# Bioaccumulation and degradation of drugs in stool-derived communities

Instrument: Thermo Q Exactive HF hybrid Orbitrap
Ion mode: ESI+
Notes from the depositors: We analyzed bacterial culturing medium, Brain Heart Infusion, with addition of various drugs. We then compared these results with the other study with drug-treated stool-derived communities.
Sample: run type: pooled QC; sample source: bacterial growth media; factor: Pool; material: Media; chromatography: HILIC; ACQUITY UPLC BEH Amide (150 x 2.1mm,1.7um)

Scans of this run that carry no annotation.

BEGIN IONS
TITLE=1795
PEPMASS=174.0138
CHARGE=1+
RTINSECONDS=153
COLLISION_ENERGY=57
60.032 31
70.066 57
174.014 999
END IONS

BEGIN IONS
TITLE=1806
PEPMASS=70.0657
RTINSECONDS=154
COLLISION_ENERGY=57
68.050 21
70.066 999
END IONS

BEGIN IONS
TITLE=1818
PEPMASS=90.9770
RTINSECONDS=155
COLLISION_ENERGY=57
53.961 604
64.057 633
65.039 999
END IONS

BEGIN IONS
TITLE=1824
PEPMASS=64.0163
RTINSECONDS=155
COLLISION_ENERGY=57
50.474 924
50.632 716
50.916 734
51.084 861
51.233 907
51.705 814
51.836 793
53.939 647
54.145 991
54.184 707
57.023 783
57.443 842
57.503 889
58.077 758
58.396 846
58.426 746
59.400 999
61.646 844
END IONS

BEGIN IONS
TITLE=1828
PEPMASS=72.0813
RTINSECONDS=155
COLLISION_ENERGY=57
53.039 54
55.055 999
56.050 109
57.058 406
72.081 680
END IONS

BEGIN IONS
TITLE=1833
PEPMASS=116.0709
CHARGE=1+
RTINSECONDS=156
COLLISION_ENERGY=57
70.066 999
116.071 109
END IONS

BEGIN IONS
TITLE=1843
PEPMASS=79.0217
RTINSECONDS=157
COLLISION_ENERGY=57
61.011 242
62.019 75
62.990 34
63.998 999
79.022 977
END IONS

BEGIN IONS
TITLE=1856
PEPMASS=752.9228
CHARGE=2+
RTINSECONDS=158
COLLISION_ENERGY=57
115.087 116
126.055 45
173.128 38
183.149 88
198.123 54
211.144 55
215.139 470
226.119 209
294.182 35
316.187 52
340.161 114
425.250 35
453.246 145
522.267 63
540.281 40
545.798 36
618.323 34
625.367 43
635.351 175
636.337 112
638.350 117
643.859 40
653.362 353
654.360 33
834.474 55
852.482 999
853.487 121
1290.710 96
END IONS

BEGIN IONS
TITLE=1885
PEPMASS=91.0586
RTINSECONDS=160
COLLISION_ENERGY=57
50.688 192
64.414 151
65.039 586
91.059 999
END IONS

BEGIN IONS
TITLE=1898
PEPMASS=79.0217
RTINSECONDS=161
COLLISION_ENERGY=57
61.011 238
62.019 68
62.990 34
63.998 999
79.022 955
END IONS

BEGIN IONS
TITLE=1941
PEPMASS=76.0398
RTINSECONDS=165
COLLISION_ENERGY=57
52.322 40
56.535 42
56.575 39
62.559 40
76.040 999
END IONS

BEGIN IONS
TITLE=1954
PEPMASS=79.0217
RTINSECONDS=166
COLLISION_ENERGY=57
61.011 249
62.019 75
62.991 36
63.998 999
79.022 959
END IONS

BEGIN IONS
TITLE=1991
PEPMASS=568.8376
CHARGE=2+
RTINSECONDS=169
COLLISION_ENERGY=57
84.045 149
84.081 238
86.097 110
101.071 30
115.087 117
129.103 101
133.061 53
197.129 21
198.124 55
213.087 93
226.119 197
230.114 999
231.117 39
329.183 38
339.203 46
468.246 42
581.329 42
680.398 100
695.412 24
808.493 76
879.567 57
890.540 21
907.562 454
908.566 115
END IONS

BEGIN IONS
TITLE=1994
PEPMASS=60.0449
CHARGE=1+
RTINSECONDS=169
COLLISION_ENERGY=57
60.045 999
60.081 20
END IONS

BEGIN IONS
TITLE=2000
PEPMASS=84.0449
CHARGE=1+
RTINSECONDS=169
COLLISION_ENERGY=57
56.050 545
84.045 999
END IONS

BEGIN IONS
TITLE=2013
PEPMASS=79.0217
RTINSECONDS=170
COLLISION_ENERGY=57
61.011 222
62.019 69
62.990 37
63.998 999
79.022 927
END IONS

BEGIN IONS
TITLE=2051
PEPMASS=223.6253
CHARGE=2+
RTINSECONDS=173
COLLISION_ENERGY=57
56.050 507
61.011 473
67.055 29
70.066 999
74.061 177
84.081 527
99.056 42
101.107 29
104.053 423
116.071 25
127.087 47
129.102 172
130.069 94
130.086 127
141.102 57
147.113 148
169.097 54
175.090 137
199.624 173
203.085 25
226.155 56
228.135 24
244.166 236
315.203 125
325.187 41
END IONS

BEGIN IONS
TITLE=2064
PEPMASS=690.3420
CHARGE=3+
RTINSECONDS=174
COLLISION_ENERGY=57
181.097 144
195.113 191
212.139 147
216.098 134
226.119 219
235.119 314
266.125 134
269.107 380
323.171 325
331.161 279
363.177 159
397.165 231
428.214 999
429.217 200
673.341 152
682.352 265
682.852 201
747.872 565
748.372 528
748.870 171
807.408 144
807.907 140
821.406 869
821.906 965
822.407 351
869.925 160
870.433 172
969.473 223
END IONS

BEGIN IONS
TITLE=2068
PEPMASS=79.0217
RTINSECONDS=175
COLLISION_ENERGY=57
61.011 233
62.019 73
62.991 34
63.998 999
79.022 939
END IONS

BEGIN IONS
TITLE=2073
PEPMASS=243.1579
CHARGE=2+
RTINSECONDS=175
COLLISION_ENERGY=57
56.050 52
69.070 140
70.066 718
83.061 119
84.045 141
84.081 299
86.097 999
87.100 27
101.108 22
129.102 87
130.087 70
131.118 80
147.113 90
180.113 54
181.098 59
208.110 39
225.122 24
226.155 27
243.158 40
354.214 84
355.198 165
372.225 29
END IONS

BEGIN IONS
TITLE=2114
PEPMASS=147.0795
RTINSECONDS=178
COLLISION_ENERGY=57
56.050 82
67.055 30
84.081 999
130.086 160
END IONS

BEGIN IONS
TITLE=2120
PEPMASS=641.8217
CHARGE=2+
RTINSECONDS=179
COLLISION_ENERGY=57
93.045 157
95.061 100
98.060 58
101.071 87
110.071 983
148.087 76
155.093 82
166.061 114
207.124 47
217.118 335
235.119 170
252.080 67
266.124 88
269.107 371
314.171 999
315.174 54
363.177 55
397.165 165
485.240 158
524.309 47
533.766 141
573.316 52
641.821 825
759.333 119
886.476 104
969.472 643
970.471 103
1014.535 54
END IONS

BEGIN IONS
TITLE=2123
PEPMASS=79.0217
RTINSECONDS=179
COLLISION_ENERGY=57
61.011 232
62.019 71
62.990 41
63.998 999
79.022 934
END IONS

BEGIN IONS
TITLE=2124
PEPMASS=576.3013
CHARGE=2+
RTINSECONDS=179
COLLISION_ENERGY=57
81.045 61
83.061 190
84.045 213
93.045 131
95.061 49
98.060 36
101.071 76
110.072 999
155.093 160
166.061 41
207.123 42
217.119 235
235.119 185
236.624 53
249.098 75
266.124 176
314.171 651
363.177 64
405.720 37
419.720 127
468.247 81
524.309 35
573.313 51
576.301 685
628.293 70
838.431 445
839.435 39
886.478 73
END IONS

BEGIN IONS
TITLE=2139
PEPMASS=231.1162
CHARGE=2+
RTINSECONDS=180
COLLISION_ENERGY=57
51.024 26
53.039 80
56.050 91
57.071 32
67.055 37
70.066 171
72.081 78
74.061 62
84.045 34
84.081 999
85.065 57
85.085 49
86.097 132
92.676 26
95.049 297
102.092 34
105.045 134
129.103 70
141.001 271
143.382 27
158.027 360
203.683 22
214.090 390
418.892 24
END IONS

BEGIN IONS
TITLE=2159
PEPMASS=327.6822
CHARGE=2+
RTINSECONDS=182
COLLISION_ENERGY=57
56.050 148
67.055 29
69.070 23
70.066 98
83.061 154
84.045 73
84.081 999
85.084 30
86.097 115
93.045 84
98.984 40
110.072 673
129.102 112
156.076 26
209.103 22
227.113 62
260.647 26
269.160 28
274.645 46
283.158 52
318.677 38
319.169 219
319.670 37
327.682 340
397.219 37
508.250 27
526.262 60
END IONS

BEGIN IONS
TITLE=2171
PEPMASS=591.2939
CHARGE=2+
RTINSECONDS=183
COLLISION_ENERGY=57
83.061 150
84.045 120
84.081 299
86.097 72
93.045 107
95.061 97
102.055 26
110.072 595
129.102 85
138.066 27
148.060 38
157.098 31
178.134 109
185.092 35
223.155 137
235.093 34
239.150 31
240.134 27
251.150 84
332.146 267
361.198 38
474.252 38
517.768 34
582.286 58
591.293 999
850.441 207
851.447 41
931.436 34
END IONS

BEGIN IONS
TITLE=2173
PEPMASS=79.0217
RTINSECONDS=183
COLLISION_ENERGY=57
61.011 220
62.019 70
62.990 35
63.998 999
79.022 945
END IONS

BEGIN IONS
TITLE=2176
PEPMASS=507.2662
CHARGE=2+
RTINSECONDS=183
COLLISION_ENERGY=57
71.069 15
81.045 29
83.061 120
84.045 23
84.081 350
93.045 77
101.108 17
104.053 17
110.072 570
120.081 21
129.102 125
130.087 37
147.114 44
155.093 15
226.154 29
239.625 16
244.166 124
248.151 24
266.161 37
377.194 25
395.208 16
434.213 20
498.260 27
507.266 999
526.245 15
748.366 65
770.366 54
876.460 37
END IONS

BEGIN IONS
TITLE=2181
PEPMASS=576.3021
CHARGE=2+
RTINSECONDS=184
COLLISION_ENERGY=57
81.045 58
83.061 219
84.045 266
84.081 212
86.097 37
93.045 130
95.061 47
98.060 53
101.071 85
110.072 999
129.102 87
155.093 118
207.124 36
217.119 214
235.119 155
236.625 65
249.098 94
266.125 173
314.171 713
363.175 56
419.720 106
468.245 93
573.314 58
576.294 654
628.296 55
838.432 390
839.428 81
886.475 40
END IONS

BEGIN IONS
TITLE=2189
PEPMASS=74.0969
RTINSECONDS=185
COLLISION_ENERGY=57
55.681 16
56.050 48
57.034 15
57.070 91
59.052 12
74.097 999
END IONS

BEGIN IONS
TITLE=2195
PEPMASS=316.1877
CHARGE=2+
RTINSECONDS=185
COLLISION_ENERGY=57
56.050 98
70.066 315
72.081 22
81.045 24
82.053 24
83.061 219
84.045 21
84.081 278
86.097 45
93.045 148
95.061 22
110.072 999
129.102 100
138.066 25
156.077 250
183.149 31
231.124 29
235.119 27
307.184 31
316.187 213
330.193 25
458.290 47
494.310 74
END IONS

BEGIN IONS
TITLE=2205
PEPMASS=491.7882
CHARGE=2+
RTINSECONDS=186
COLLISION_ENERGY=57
69.070 22
70.066 101
81.045 19
82.066 35
83.061 69
84.045 36
84.081 229
85.053 25
86.097 108
92.830 15
93.045 57
95.061 35
100.076 315
101.173 16
110.072 180
129.102 47
160.046 14
176.119 31
197.129 52
314.399 18
411.765 24
425.761 111
483.277 73
483.780 23
491.789 999
END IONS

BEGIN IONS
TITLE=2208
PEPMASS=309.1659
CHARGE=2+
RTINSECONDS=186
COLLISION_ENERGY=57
55.055 43
56.050 103
59.050 28
67.055 37
69.034 24
70.066 170
72.081 26
81.034 75
82.065 60
84.045 42
84.081 999
86.096 60
96.045 22
110.060 37
111.044 23
112.087 27
128.071 197
129.102 42
130.086 124
147.112 48
212.128 21
225.123 140
273.145 222
291.155 209
309.165 457
END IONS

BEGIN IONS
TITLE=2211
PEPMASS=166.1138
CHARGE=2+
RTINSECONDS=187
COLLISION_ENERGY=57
60.056 152
70.066 645
74.024 31
91.055 24
93.070 27
95.049 22
103.055 223
112.087 29
116.071 40
120.081 999
124.087 65
130.097 23
131.049 22
136.590 69
166.114 24
175.119 162
END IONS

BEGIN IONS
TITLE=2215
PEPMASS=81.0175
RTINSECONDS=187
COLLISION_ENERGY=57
63.007 212
64.015 68
64.986 36
65.994 999
81.017 975
END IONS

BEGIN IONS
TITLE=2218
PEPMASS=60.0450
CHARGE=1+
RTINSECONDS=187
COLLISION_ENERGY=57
52.219 11
60.045 999
END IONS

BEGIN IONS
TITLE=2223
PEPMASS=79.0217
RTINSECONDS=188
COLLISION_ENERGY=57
61.011 235
62.019 78
62.991 37
63.998 999
79.022 991
END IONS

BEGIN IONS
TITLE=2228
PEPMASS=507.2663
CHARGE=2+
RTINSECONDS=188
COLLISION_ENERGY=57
71.069 27
82.065 41
83.061 194
84.045 29
84.081 488
93.045 135
110.072 767
129.102 149
139.088 32
147.113 57
226.156 46
244.166 129
266.162 35
507.266 999
748.369 48
770.371 58
831.641 34
END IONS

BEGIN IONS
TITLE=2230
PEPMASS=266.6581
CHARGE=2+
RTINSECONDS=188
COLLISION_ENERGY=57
56.050 80
67.055 34
70.066 82
83.061 55
84.045 135
84.081 999
85.084 29
86.097 23
93.583 21
110.072 71
129.102 97
130.086 58
147.113 28
212.103 24
240.135 29
258.145 214
258.646 28
266.659 120
387.188 43
404.216 45
END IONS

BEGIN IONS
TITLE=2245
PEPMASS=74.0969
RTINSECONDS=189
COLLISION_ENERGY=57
54.641 11
56.050 49
57.034 19
57.071 101
74.097 999
END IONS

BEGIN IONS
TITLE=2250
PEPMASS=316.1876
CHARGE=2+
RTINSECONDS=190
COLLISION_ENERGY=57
56.050 74
70.066 280
81.045 25
82.053 27
83.061 233
84.081 225
93.045 120
95.061 28
110.072 999
129.102 135
138.066 26
156.077 263
183.149 29
211.144 24
235.119 46
247.658 30
284.170 36
316.188 257
339.239 34
458.290 46
476.294 26
494.307 98
END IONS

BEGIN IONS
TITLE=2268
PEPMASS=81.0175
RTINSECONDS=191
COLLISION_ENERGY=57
63.007 235
64.015 63
64.986 35
65.994 999
81.017 915
END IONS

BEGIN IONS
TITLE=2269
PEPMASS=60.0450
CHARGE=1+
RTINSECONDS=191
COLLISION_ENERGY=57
60.045 999
60.081 73
END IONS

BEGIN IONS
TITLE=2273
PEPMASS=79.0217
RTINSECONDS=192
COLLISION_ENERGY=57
61.011 228
62.019 73
62.991 33
63.998 999
79.022 967
END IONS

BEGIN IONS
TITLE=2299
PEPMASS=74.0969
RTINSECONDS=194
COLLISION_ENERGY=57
56.050 41
57.034 16
57.070 111
57.160 10
74.097 999
END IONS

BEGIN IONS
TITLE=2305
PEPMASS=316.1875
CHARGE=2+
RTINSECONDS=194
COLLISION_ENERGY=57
54.371 31
55.713 31
56.050 75
66.119 31
70.066 307
71.219 31
81.045 42
83.061 245
84.081 208
93.045 147
110.072 999
120.127 30
123.115 38
129.102 93
133.458 33
144.417 39
156.077 197
163.168 36
183.150 50
231.124 38
235.120 46
316.188 177
368.876 37
494.309 93
523.294 42
592.567 34
END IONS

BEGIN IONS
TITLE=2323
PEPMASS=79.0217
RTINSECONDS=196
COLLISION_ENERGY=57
61.011 227
62.019 68
62.990 38
63.998 999
79.022 972
END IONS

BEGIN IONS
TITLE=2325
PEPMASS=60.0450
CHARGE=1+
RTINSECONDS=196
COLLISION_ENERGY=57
60.045 999
60.081 91
END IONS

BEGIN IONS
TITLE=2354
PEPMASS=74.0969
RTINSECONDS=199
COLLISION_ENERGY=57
56.050 41
57.034 15
57.070 117
67.051 9
74.097 999
END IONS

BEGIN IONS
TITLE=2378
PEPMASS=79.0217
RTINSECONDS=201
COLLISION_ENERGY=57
61.011 230
62.019 68
62.991 39
63.998 999
79.022 967
END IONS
